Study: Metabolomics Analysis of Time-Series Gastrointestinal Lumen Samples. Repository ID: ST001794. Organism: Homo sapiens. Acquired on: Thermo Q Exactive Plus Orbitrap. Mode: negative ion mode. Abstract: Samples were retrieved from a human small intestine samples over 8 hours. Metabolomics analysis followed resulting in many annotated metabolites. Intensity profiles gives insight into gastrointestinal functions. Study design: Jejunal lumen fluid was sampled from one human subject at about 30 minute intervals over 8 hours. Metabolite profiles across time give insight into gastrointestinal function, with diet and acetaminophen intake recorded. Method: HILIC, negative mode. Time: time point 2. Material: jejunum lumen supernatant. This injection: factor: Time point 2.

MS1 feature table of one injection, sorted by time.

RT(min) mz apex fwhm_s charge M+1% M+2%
7.00 82.953 1.4e5 2 - - -
7.00 436.160 1.3e5 2 1 24 26
7.00 124.990 1.2e5 2 - - -
7.00 172.829 1.1e5 3 - - -
7.00 188.940 7.2e4 3 1 17 -
7.00 233.935 6.1e4 3 - - -
7.00 117.927 5.4e4 7 - - -
7.00 453.190 5.4e4 2 - - -
7.00 226.995 1.6e5 4 1 7 37
7.00 140.984 5.2e4 5 - - -
7.01 232.930 2.1e5 3 - - -
7.01 170.832 1.7e5 4 - - -
7.01 102.955 1.5e5 3 - - -
7.01 168.835 1.2e5 3 - - -
7.01 233.929 6.2e4 3 - - -
7.01 330.202 3.9e5 2 1 15 -
7.01 112.984 3.8e5 4 - - -
7.01 366.179 2.2e5 2 1 15 34
7.01 61.987 1.9e5 4 - - -
7.01 173.003 1.5e5 4 - - -
7.01 229.936 1.2e5 3 - - -
7.01 94.979 8.1e4 5 - - -
7.01 240.108 6.9e4 2 1 18 -
7.01 165.018 6.9e4 3 - - -
7.01 171.114 6.6e4 3 - - -
7.01 297.994 5.6e4 2 - - -
7.01 175.000 5.6e4 4 - - -
7.01 84.950 5.4e4 3 - - -
7.02 208.933 4.9e5 1 - - -
7.02 210.930 2.3e5 1 - - -
7.02 108.900 2.2e5 1 - - -
7.02 128.958 1.8e5 1 - - -
7.02 110.897 1.4e5 2 - - -
7.02 116.024 9.5e4 8 - - -
7.02 129.018 6.5e4 9 - - -
7.02 286.911 5.6e4 1 - - -
7.02 84.007 5.5e4 6 - - -
7.02 172.956 2.7e5 1 - - -
7.02 118.929 1.9e5 1 - - -
7.02 104.952 6.1e4 3 - - -
7.02 250.980 6.0e4 1 - - -
7.02 218.962 5.9e4 1 - - -
7.02 98.970 5.3e4 5 - - -
7.03 112.984 4.9e5 2 1 2 -
7.03 120.926 7.9e4 2 - - -
7.03 165.021 5.8e4 3 - - -
7.03 256.082 1.1e5 2 1 10 10
7.03 286.852 9.9e4 1 - - -
7.03 280.907 6.4e4 2 - - -
7.04 370.813 7.0e4 2 - - -
7.05 75.007 1.4e5 2 1 4 -
7.05 139.895 5.7e4 6 - - -
7.06 380.842 4.9e5 7 1 6 27
7.06 464.803 2.9e5 6 1 7 -
7.06 548.765 2.4e5 6 - - -
7.06 298.879 1.4e5 7 - - -
7.06 632.726 1.3e5 5 1 10 49
7.06 550.763 1.1e5 6 - - -
7.06 344.218 1.0e5 2 1 17 -
7.06 716.688 7.3e4 5 1 16 -
7.07 212.920 2.1e5 7 1 4 -
7.07 466.801 1.0e5 6 1 7 -
7.07 800.649 5.5e4 4 - - -
7.09 89.023 4.0e5 1 - - -
7.09 116.024 1.0e5 11 - - -
7.09 75.007 1.4e5 4 - - -
7.12 132.866 6.5e4 1 - - -
7.12 203.066 6.7e4 3 1 9 -
7.12 214.047 6.7e4 2 1 10 9
7.12 65.013 6.4e4 2 - - -
7.12 151.060 6.4e4 1 - - -
7.14 130.086 1.4e5 3 - - -
7.14 224.110 2.6e5 2 1 8 8
7.15 151.060 2.9e5 2 1 6 -
7.15 286.852 8.8e4 4 1 5 53
7.15 197.065 7.7e4 2 1 6 -
7.15 208.136 7.3e4 3 1 13 -
7.15 370.813 6.0e4 4 - - -
7.15 61.987 6.0e4 8 - - -
7.15 65.013 6.3e4 2 - - -
7.16 75.007 1.5e5 3 - - -
7.16 280.907 8.7e4 6 1 7 16
7.16 364.868 7.0e4 5 1 7 20
7.16 118.929 2.5e5 3 - - -
7.17 98.970 6.1e4 3 - - -
7.18 65.013 6.2e4 17 - - -
7.18 87.007 1.1e5 12 - - -
7.18 130.956 8.8e4 3 - - -
7.18 120.926 8.2e4 5 - - -
7.18 92.024 5.8e4 15 - - -
7.18 102.955 1.7e5 2 - - -
7.18 75.007 1.6e5 2 - - -
7.19 100.932 1.8e5 3 - - -
7.19 108.900 8.2e4 4 - - -
7.19 110.897 6.1e4 6 - - -
7.19 82.953 6.7e4 2 - - -
7.20 196.993 8.0e4 22 - - -
7.20 344.218 5.8e4 2 1 18 -
7.21 116.927 3.5e5 3 - - -
7.21 102.955 2.5e5 2 - - -
7.21 237.072 1.4e5 3 1 10 -
7.22 227.043 3.9e5 3 1 6 30
7.23 174.954 6.3e4 3 - - -
7.23 100.932 2.4e5 1 - - -
7.23 82.953 9.3e4 2 - - -
7.23 115.919 1.9e5 1 - - -
7.23 84.007 5.7e4 3 - - -
7.23 108.900 6.1e4 3 - - -
7.24 102.955 2.9e5 2 - - -
7.24 92.926 1.4e5 14 - - -
7.24 116.927 4.4e5 1 - - -
7.24 100.932 2.5e5 1 - - -
7.24 115.919 2.0e5 1 - - -
7.25 289.069 1.8e5 3 1 10 34
7.25 369.103 8.5e4 3 - - -
7.25 299.097 5.6e4 3 1 13 -
7.25 359.074 1.9e5 3 1 13 28
7.25 146.937 1.1e5 7 - - -
7.26 162.838 2.2e5 2 - - -
7.26 82.953 1.0e5 2 - - -
7.26 94.923 9.9e4 9 - - -
7.26 136.861 2.0e5 37 - - -
7.26 87.007 1.2e5 5 - - -
7.26 250.981 1.2e5 18 - - -
7.26 116.024 9.6e4 2 - - -
7.26 123.900 9.5e4 9 - - -
7.27 100.932 2.8e5 2 - - -
7.27 180.898 7.5e4 21 - - -
7.27 334.176 7.3e4 2 1 17 -
7.27 84.007 6.7e4 3 - - -
7.27 170.869 5.5e4 7 - - -
7.27 144.922 1.0e5 37 - - -
7.27 170.832 6.0e4 8 - - -
7.28 116.927 5.1e5 2 - - -
7.28 92.024 5.6e4 5 - - -
7.28 129.018 6.5e4 8 - - -
7.28 160.840 2.5e5 5 1 3 97
7.28 123.900 8.8e4 2 - - -
7.28 164.835 8.2e4 5 - - -
7.29 128.958 1.4e5 1 - - -
7.30 75.007 1.8e5 6 - - -
7.30 191.055 1.4e5 20 1 9 -
7.30 82.953 1.1e5 4 - - -
7.30 173.003 7.6e4 11 - - -
7.30 226.995 7.3e4 11 - - -
7.30 96.958 7.2e4 31 - - -
7.30 84.007 7.1e4 1 - - -
7.30 115.919 2.1e5 6 - - -
7.30 98.970 1.0e5 2 - - -
7.31 232.931 1.6e5 5 1 19 -
7.31 87.007 1.4e5 4 - - -
7.31 256.058 1.6e5 8 1 10 32
7.31 229.936 8.3e4 6 - - -
7.31 84.007 6.6e4 6 - - -
7.32 187.940 4.6e5 6 1 2 3
7.32 75.007 1.9e5 2 - - -
7.32 140.148 9.4e4 3 - - -
7.32 286.079 6.3e4 3 - - -
7.33 100.932 3.0e5 3 - - -
7.33 102.955 2.8e5 5 - - -
7.33 389.086 7.7e4 2 1 14 28
7.33 154.946 8.5e4 24 - - -
7.33 174.954 8.0e4 27 - - -
7.34 117.927 7.1e4 22 - - -
7.34 61.987 3.6e5 20 - - -
7.34 273.890 5.6e4 15 - - -
7.34 100.932 3.0e5 1 - - -
7.35 82.953 1.0e5 1 - - -
7.35 94.979 8.8e4 7 - - -
7.36 210.930 4.4e5 17 - - -
7.36 212.926 5.8e4 19 - - -
7.37 100.932 2.9e5 4 - - -
7.37 359.074 2.7e5 3 1 13 29
7.37 286.911 1.8e5 16 - - -
7.37 369.103 1.7e5 3 1 16 -
7.37 316.187 1.2e5 2 1 15 -
7.37 209.933 1.0e5 17 - - -
7.37 288.908 8.8e4 16 - - -
7.37 239.043 7.5e4 3 1 11 34
7.37 194.904 9.9e4 20 - - -
7.37 82.953 9.5e4 3 - - -
7.37 129.018 6.1e4 1 - - -
7.39 258.074 3.7e5 3 1 9 29
7.39 116.024 1.1e5 4 - - -
7.39 222.097 8.0e4 3 1 11 -
7.40 129.018 5.4e4 1 - - -
7.40 75.007 2.1e5 6 - - -
7.40 116.024 9.5e4 1 - - -
7.41 102.955 3.3e5 2 - - -
7.41 92.024 6.0e4 2 - - -
7.41 146.937 1.2e5 22 - - -
7.41 353.087 5.4e4 22 - - -
7.43 98.970 1.1e5 3 - - -
7.43 82.953 8.6e4 1 - - -
7.44 173.956 8.6e4 23 - - -
7.45 116.927 5.2e5 2 - - -
7.45 102.955 3.5e5 2 - - -
7.45 232.924 1.9e5 19 - - -
7.45 104.952 1.2e5 21 - - -
7.45 116.024 9.8e4 2 - - -
